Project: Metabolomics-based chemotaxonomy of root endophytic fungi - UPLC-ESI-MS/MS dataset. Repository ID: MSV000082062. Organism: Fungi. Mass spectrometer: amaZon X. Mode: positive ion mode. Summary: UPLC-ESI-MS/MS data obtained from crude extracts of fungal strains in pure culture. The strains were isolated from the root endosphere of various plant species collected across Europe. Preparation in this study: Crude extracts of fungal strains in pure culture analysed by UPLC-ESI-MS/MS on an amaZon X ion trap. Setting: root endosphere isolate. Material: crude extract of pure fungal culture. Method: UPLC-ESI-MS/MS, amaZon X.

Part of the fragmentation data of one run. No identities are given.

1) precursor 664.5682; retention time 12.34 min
peak_mz = 278.0678 | abundance = 6
peak_mz = 311.2349 | abundance = 5
peak_mz = 332.1277 | abundance = 8
peak_mz = 333.1413 | abundance = 6
peak_mz = 334.1435 | abundance = 99
peak_mz = 335.1413 | abundance = 38
peak_mz = 336.1761 | abundance = 5
peak_mz = 523.4595 | abundance = 100
peak_mz = 524.4005 | abundance = 24
peak_mz = 607.3578 | abundance = 7
peak_mz = 645.3892 | abundance = 5
peak_mz = 646.3215 | abundance = 5
peak_mz = 646.9636 | abundance = 5
peak_mz = 647.3328 | abundance = 5

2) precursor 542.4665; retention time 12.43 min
peak_mz = 161.0998 | abundance = 63
peak_mz = 178.0723 | abundance = 19
peak_mz = 208.1143 | abundance = 28
peak_mz = 230.0757 | abundance = 17
peak_mz = 245.2039 | abundance = 44
peak_mz = 246.0793 | abundance = 20
peak_mz = 248.0623 | abundance = 93
peak_mz = 249.0478 | abundance = 15
peak_mz = 261.2021 | abundance = 12
peak_mz = 263.2289 | abundance = 100
peak_mz = 264.2031 | abundance = 19
peak_mz = 492.2261 | abundance = 17
peak_mz = 511.3000 | abundance = 12
peak_mz = 524.3193 | abundance = 17

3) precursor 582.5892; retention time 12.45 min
peak_mz = 199.0381 | abundance = 7
peak_mz = 214.0086 | abundance = 28
peak_mz = 227.0390 | abundance = 13
peak_mz = 228.0197 | abundance = 12
peak_mz = 230.0114 | abundance = 11
peak_mz = 242.0856 | abundance = 6
peak_mz = 271.0390 | abundance = 37
peak_mz = 283.9998 | abundance = 11
peak_mz = 302.0440 | abundance = 100
peak_mz = 303.1086 | abundance = 16
peak_mz = 460.1630 | abundance = 5
peak_mz = 489.3063 | abundance = 5
peak_mz = 534.2131 | abundance = 6
peak_mz = 564.2423 | abundance = 7

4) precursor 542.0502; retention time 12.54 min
peak_mz = 161.0594 | abundance = 32
peak_mz = 178.0852 | abundance = 16
peak_mz = 179.0731 | abundance = 16
peak_mz = 208.0647 | abundance = 14
peak_mz = 243.1394 | abundance = 21
peak_mz = 244.1661 | abundance = 13
peak_mz = 246.0662 | abundance = 20
peak_mz = 248.0289 | abundance = 49
peak_mz = 249.0258 | abundance = 15
peak_mz = 261.2007 | abundance = 100
peak_mz = 262.1910 | abundance = 20
peak_mz = 263.2505 | abundance = 26
peak_mz = 264.1194 | abundance = 20
peak_mz = 282.1212 | abundance = 13

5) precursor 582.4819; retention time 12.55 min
peak_mz = 214.0720 | abundance = 18
peak_mz = 228.0381 | abundance = 28
peak_mz = 271.0543 | abundance = 27
peak_mz = 284.1010 | abundance = 14
peak_mz = 302.0678 | abundance = 100
peak_mz = 488.3920 | abundance = 21
peak_mz = 489.2492 | abundance = 27
peak_mz = 490.1551 | abundance = 17
peak_mz = 532.2074 | abundance = 22
peak_mz = 533.1990 | abundance = 19
peak_mz = 563.2230 | abundance = 45
peak_mz = 564.2681 | abundance = 40
peak_mz = 565.2621 | abundance = 24
peak_mz = 566.3495 | abundance = 18

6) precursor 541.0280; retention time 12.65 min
peak_mz = 161.0824 | abundance = 47
peak_mz = 173.1138 | abundance = 22
peak_mz = 179.1017 | abundance = 21
peak_mz = 189.0880 | abundance = 20
peak_mz = 243.1845 | abundance = 78
peak_mz = 248.0659 | abundance = 82
peak_mz = 261.2502 | abundance = 100
peak_mz = 262.1630 | abundance = 27
peak_mz = 263.2009 | abundance = 50
peak_mz = 264.1114 | abundance = 21
peak_mz = 327.1461 | abundance = 22
peak_mz = 522.2317 | abundance = 22
peak_mz = 523.2925 | abundance = 22
peak_mz = 524.3218 | abundance = 29

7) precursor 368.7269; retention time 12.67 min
peak_mz = 161.0391 | abundance = 26
peak_mz = 187.0913 | abundance = 26
peak_mz = 224.0548 | abundance = 19
peak_mz = 227.0871 | abundance = 36
peak_mz = 241.1740 | abundance = 24
peak_mz = 321.1660 | abundance = 24
peak_mz = 324.2985 | abundance = 100
peak_mz = 325.1168 | abundance = 34
peak_mz = 326.1212 | abundance = 22
peak_mz = 327.1386 | abundance = 32
peak_mz = 349.0831 | abundance = 21
peak_mz = 350.2646 | abundance = 25
peak_mz = 351.2488 | abundance = 22
peak_mz = 355.8373 | abundance = 23

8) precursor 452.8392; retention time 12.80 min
peak_mz = 295.1944 | abundance = 13
peak_mz = 309.1213 | abundance = 25
peak_mz = 310.3403 | abundance = 23
peak_mz = 311.1025 | abundance = 13
peak_mz = 325.1843 | abundance = 26
peak_mz = 393.2453 | abundance = 14
peak_mz = 411.1356 | abundance = 51
peak_mz = 413.2132 | abundance = 100
peak_mz = 431.4956 | abundance = 12
peak_mz = 431.8117 | abundance = 14
peak_mz = 433.0162 | abundance = 18
peak_mz = 433.2901 | abundance = 19
peak_mz = 434.2686 | abundance = 13
peak_mz = 435.2695 | abundance = 30

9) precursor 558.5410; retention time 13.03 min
peak_mz = 228.0426 | abundance = 80
peak_mz = 249.9843 | abundance = 29
peak_mz = 262.0800 | abundance = 23
peak_mz = 264.0179 | abundance = 28
peak_mz = 271.0442 | abundance = 42
peak_mz = 278.0540 | abundance = 100
peak_mz = 302.0385 | abundance = 78
peak_mz = 496.2628 | abundance = 30
peak_mz = 510.3268 | abundance = 24
peak_mz = 514.0844 | abundance = 25
peak_mz = 530.0524 | abundance = 31
peak_mz = 530.8999 | abundance = 24
peak_mz = 539.3342 | abundance = 30
peak_mz = 540.2745 | abundance = 72

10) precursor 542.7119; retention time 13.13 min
peak_mz = 161.0719 | abundance = 62
peak_mz = 178.0665 | abundance = 33
peak_mz = 202.0826 | abundance = 16
peak_mz = 208.0567 | abundance = 11
peak_mz = 245.1954 | abundance = 25
peak_mz = 246.1649 | abundance = 14
peak_mz = 248.0330 | abundance = 100
peak_mz = 249.0291 | abundance = 16
peak_mz = 261.1914 | abundance = 11
peak_mz = 263.2024 | abundance = 85
peak_mz = 264.1594 | abundance = 13
peak_mz = 280.0703 | abundance = 11
peak_mz = 510.2419 | abundance = 9
peak_mz = 524.3066 | abundance = 10

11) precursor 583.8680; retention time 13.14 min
peak_mz = 227.0248 | abundance = 5
peak_mz = 228.0462 | abundance = 6
peak_mz = 302.0559 | abundance = 5
peak_mz = 461.2449 | abundance = 6
peak_mz = 490.2482 | abundance = 100
peak_mz = 491.2962 | abundance = 24
peak_mz = 492.2998 | abundance = 10
peak_mz = 532.2391 | abundance = 7
peak_mz = 533.1982 | abundance = 50
peak_mz = 534.2021 | abundance = 54
peak_mz = 535.2444 | abundance = 16
peak_mz = 536.2810 | abundance = 5
peak_mz = 564.2258 | abundance = 85
peak_mz = 565.2442 | abundance = 27

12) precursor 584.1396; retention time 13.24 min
peak_mz = 214.0606 | abundance = 15
peak_mz = 228.0029 | abundance = 15
peak_mz = 271.0839 | abundance = 16
peak_mz = 284.0804 | abundance = 17
peak_mz = 302.0645 | abundance = 62
peak_mz = 371.2441 | abundance = 14
peak_mz = 490.2432 | abundance = 100
peak_mz = 491.3045 | abundance = 33
peak_mz = 533.1899 | abundance = 43
peak_mz = 534.2954 | abundance = 63
peak_mz = 535.3131 | abundance = 24
peak_mz = 564.2118 | abundance = 83
peak_mz = 565.2188 | abundance = 36
peak_mz = 566.2644 | abundance = 18

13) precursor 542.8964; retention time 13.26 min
peak_mz = 161.0570 | abundance = 83
peak_mz = 178.1527 | abundance = 44
peak_mz = 202.0486 | abundance = 16
peak_mz = 208.1278 | abundance = 27
peak_mz = 230.0931 | abundance = 16
peak_mz = 245.2600 | abundance = 49
peak_mz = 248.0583 | abundance = 100
peak_mz = 249.0184 | abundance = 27
peak_mz = 263.1907 | abundance = 76
peak_mz = 264.1067 | abundance = 13
peak_mz = 265.2094 | abundance = 18
peak_mz = 280.0756 | abundance = 13
peak_mz = 510.3347 | abundance = 12
peak_mz = 524.3033 | abundance = 14

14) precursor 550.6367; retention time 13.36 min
peak_mz = 282.2937 | abundance = 7
peak_mz = 283.2934 | abundance = 2
peak_mz = 294.2823 | abundance = 100
peak_mz = 295.3063 | abundance = 21
peak_mz = 300.2594 | abundance = 16
peak_mz = 301.2424 | abundance = 3
peak_mz = 532.5112 | abundance = 9
peak_mz = 533.4828 | abundance = 3
peak_mz = 534.4565 | abundance = 3

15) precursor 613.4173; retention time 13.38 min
peak_mz = 284.0324 | abundance = 12
peak_mz = 313.2195 | abundance = 13
peak_mz = 314.0563 | abundance = 100
peak_mz = 315.0238 | abundance = 13
peak_mz = 332.1027 | abundance = 15
peak_mz = 333.0709 | abundance = 12
peak_mz = 335.1813 | abundance = 15
peak_mz = 563.2241 | abundance = 28
peak_mz = 564.1977 | abundance = 76
peak_mz = 565.2899 | abundance = 18
peak_mz = 567.2981 | abundance = 11
peak_mz = 594.2520 | abundance = 28
peak_mz = 595.2651 | abundance = 21
peak_mz = 611.3635 | abundance = 15

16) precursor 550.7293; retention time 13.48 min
peak_mz = 280.2806 | abundance = 4
peak_mz = 282.3274 | abundance = 12
peak_mz = 294.2960 | abundance = 100
peak_mz = 295.2851 | abundance = 16
peak_mz = 296.2691 | abundance = 67
peak_mz = 297.2817 | abundance = 18
peak_mz = 298.2928 | abundance = 13
peak_mz = 300.2613 | abundance = 25
peak_mz = 370.7320 | abundance = 5
peak_mz = 504.4673 | abundance = 7
peak_mz = 505.1495 | abundance = 7
peak_mz = 522.4426 | abundance = 13
peak_mz = 532.4321 | abundance = 16
peak_mz = 533.5368 | abundance = 8

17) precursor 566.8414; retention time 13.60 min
peak_mz = 309.1997 | abundance = 7
peak_mz = 327.1630 | abundance = 12
peak_mz = 510.1872 | abundance = 7
peak_mz = 520.0629 | abundance = 5
peak_mz = 521.3865 | abundance = 6
peak_mz = 537.3986 | abundance = 6
peak_mz = 546.9784 | abundance = 8
peak_mz = 547.3979 | abundance = 15
peak_mz = 548.5057 | abundance = 24
peak_mz = 549.0922 | abundance = 7
peak_mz = 549.4106 | abundance = 5
peak_mz = 550.4182 | abundance = 7
peak_mz = 550.7601 | abundance = 6
peak_mz = 551.3414 | abundance = 100

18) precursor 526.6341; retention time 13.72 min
peak_mz = 270.3057 | abundance = 100
peak_mz = 271.2723 | abundance = 20
peak_mz = 272.2962 | abundance = 2
peak_mz = 282.2816 | abundance = 8
peak_mz = 283.2717 | abundance = 2
peak_mz = 300.2993 | abundance = 22
peak_mz = 508.4472 | abundance = 6
peak_mz = 509.5209 | abundance = 4

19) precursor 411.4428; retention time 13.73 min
peak_mz = 189.0562 | abundance = 19
peak_mz = 231.1114 | abundance = 16
peak_mz = 251.1984 | abundance = 19
peak_mz = 267.0956 | abundance = 34
peak_mz = 269.1196 | abundance = 36
peak_mz = 283.2354 | abundance = 16
peak_mz = 284.1431 | abundance = 24
peak_mz = 285.1230 | abundance = 62
peak_mz = 286.1825 | abundance = 18
peak_mz = 287.1661 | abundance = 100
peak_mz = 309.1896 | abundance = 20
peak_mz = 341.2547 | abundance = 43
peak_mz = 353.2404 | abundance = 28
peak_mz = 393.2471 | abundance = 59

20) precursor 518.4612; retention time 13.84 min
peak_mz = 161.0623 | abundance = 49
peak_mz = 178.0711 | abundance = 27
peak_mz = 179.0526 | abundance = 3
peak_mz = 186.2145 | abundance = 3
peak_mz = 202.0595 | abundance = 2
peak_mz = 208.0804 | abundance = 5
peak_mz = 239.0117 | abundance = 5
peak_mz = 239.2055 | abundance = 3
peak_mz = 248.0289 | abundance = 100
peak_mz = 249.0290 | abundance = 11
peak_mz = 250.0122 | abundance = 3
peak_mz = 487.2454 | abundance = 3
peak_mz = 501.2873 | abundance = 3
peak_mz = 502.3641 | abundance = 3

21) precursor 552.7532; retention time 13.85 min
peak_mz = 282.2175 | abundance = 6
peak_mz = 296.3119 | abundance = 100
peak_mz = 297.2972 | abundance = 14
peak_mz = 298.2477 | abundance = 3
peak_mz = 300.2400 | abundance = 16
peak_mz = 301.2386 | abundance = 3
peak_mz = 534.5225 | abundance = 3
peak_mz = 535.4603 | abundance = 2

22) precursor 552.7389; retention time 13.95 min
peak_mz = 270.3178 | abundance = 5
peak_mz = 282.2805 | abundance = 9
peak_mz = 283.2809 | abundance = 6
peak_mz = 296.2990 | abundance = 100
peak_mz = 297.2095 | abundance = 19
peak_mz = 298.3109 | abundance = 30
peak_mz = 299.3028 | abundance = 6
peak_mz = 300.2658 | abundance = 13
peak_mz = 311.2539 | abundance = 6
peak_mz = 477.2751 | abundance = 9
peak_mz = 507.2753 | abundance = 7
peak_mz = 533.3657 | abundance = 5
peak_mz = 534.3915 | abundance = 12
peak_mz = 535.5205 | abundance = 10

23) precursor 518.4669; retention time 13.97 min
peak_mz = 161.0538 | abundance = 13
peak_mz = 177.9962 | abundance = 5
peak_mz = 248.0251 | abundance = 23
peak_mz = 263.0248 | abundance = 4
peak_mz = 360.2349 | abundance = 5
peak_mz = 403.1962 | abundance = 4
peak_mz = 417.2238 | abundance = 14
peak_mz = 418.2855 | abundance = 3
peak_mz = 473.2747 | abundance = 100
peak_mz = 473.8922 | abundance = 3
peak_mz = 474.2339 | abundance = 42
peak_mz = 499.3297 | abundance = 4
peak_mz = 500.4303 | abundance = 3
peak_mz = 501.3520 | abundance = 4

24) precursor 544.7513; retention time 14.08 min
peak_mz = 161.0390 | abundance = 58
peak_mz = 178.0703 | abundance = 41
peak_mz = 202.0890 | abundance = 17
peak_mz = 208.0233 | abundance = 17
peak_mz = 248.0282 | abundance = 100
peak_mz = 249.0926 | abundance = 19
peak_mz = 265.2285 | abundance = 51
peak_mz = 477.2007 | abundance = 20
peak_mz = 485.3088 | abundance = 18
peak_mz = 525.4000 | abundance = 42
peak_mz = 526.3251 | abundance = 27
peak_mz = 527.3126 | abundance = 15
peak_mz = 528.3317 | abundance = 20
peak_mz = 529.2083 | abundance = 21

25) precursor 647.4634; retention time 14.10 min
peak_mz = 291.1052 | abundance = 13
peak_mz = 329.1158 | abundance = 14
peak_mz = 347.1776 | abundance = 13
peak_mz = 367.1060 | abundance = 8
peak_mz = 385.2056 | abundance = 26
peak_mz = 441.2588 | abundance = 100
peak_mz = 442.2527 | abundance = 26
peak_mz = 479.1810 | abundance = 8
peak_mz = 527.3816 | abundance = 20
peak_mz = 591.2994 | abundance = 40
peak_mz = 592.3273 | abundance = 14
peak_mz = 628.3350 | abundance = 9
peak_mz = 630.4105 | abundance = 8
peak_mz = 645.4847 | abundance = 22

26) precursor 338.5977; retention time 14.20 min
peak_mz = 111.0829 | abundance = 6
peak_mz = 121.1431 | abundance = 6
peak_mz = 135.1061 | abundance = 10
peak_mz = 149.1578 | abundance = 13
peak_mz = 163.1363 | abundance = 16
peak_mz = 177.1398 | abundance = 8
peak_mz = 191.1338 | abundance = 6
peak_mz = 226.1972 | abundance = 6
peak_mz = 254.2288 | abundance = 7
peak_mz = 268.2416 | abundance = 12
peak_mz = 303.3014 | abundance = 88
peak_mz = 304.3022 | abundance = 16
peak_mz = 321.2918 | abundance = 100
peak_mz = 322.3625 | abundance = 17

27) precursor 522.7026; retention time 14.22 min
peak_mz = 250.0748 | abundance = 5
peak_mz = 268.2496 | abundance = 6
peak_mz = 270.2465 | abundance = 67
peak_mz = 283.2023 | abundance = 6
peak_mz = 298.3460 | abundance = 100
peak_mz = 322.2095 | abundance = 5
peak_mz = 351.2283 | abundance = 8
peak_mz = 461.2665 | abundance = 4
peak_mz = 477.2768 | abundance = 15
peak_mz = 479.3000 | abundance = 6
peak_mz = 505.2993 | abundance = 4
peak_mz = 505.4996 | abundance = 4
peak_mz = 506.2554 | abundance = 5
peak_mz = 507.2996 | abundance = 13

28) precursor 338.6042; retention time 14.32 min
peak_mz = 123.1350 | abundance = 7
peak_mz = 125.1656 | abundance = 4
peak_mz = 135.1611 | abundance = 7
peak_mz = 149.1323 | abundance = 6
peak_mz = 156.1794 | abundance = 4
peak_mz = 163.1343 | abundance = 9
peak_mz = 177.2072 | abundance = 6
peak_mz = 226.1061 | abundance = 4
peak_mz = 247.2560 | abundance = 6
peak_mz = 268.2575 | abundance = 4
peak_mz = 303.2870 | abundance = 85
peak_mz = 304.3140 | abundance = 15
peak_mz = 321.2788 | abundance = 100
peak_mz = 322.2728 | abundance = 11

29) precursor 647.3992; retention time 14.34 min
peak_mz = 235.0159 | abundance = 7
peak_mz = 291.0574 | abundance = 11
peak_mz = 347.1361 | abundance = 8
peak_mz = 385.1973 | abundance = 18
peak_mz = 423.2027 | abundance = 9
peak_mz = 441.2484 | abundance = 47
peak_mz = 442.2385 | abundance = 19
peak_mz = 527.3383 | abundance = 100
peak_mz = 528.3668 | abundance = 38
peak_mz = 567.2974 | abundance = 8
peak_mz = 591.2991 | abundance = 28
peak_mz = 592.3195 | abundance = 11
peak_mz = 601.3928 | abundance = 10
peak_mz = 645.3426 | abundance = 51

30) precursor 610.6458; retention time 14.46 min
peak_mz = 268.9515 | abundance = 7
peak_mz = 284.9802 | abundance = 6
peak_mz = 285.9947 | abundance = 2
peak_mz = 355.0058 | abundance = 100
peak_mz = 356.0142 | abundance = 29
peak_mz = 357.0439 | abundance = 17
peak_mz = 371.2516 | abundance = 3
peak_mz = 593.3954 | abundance = 3
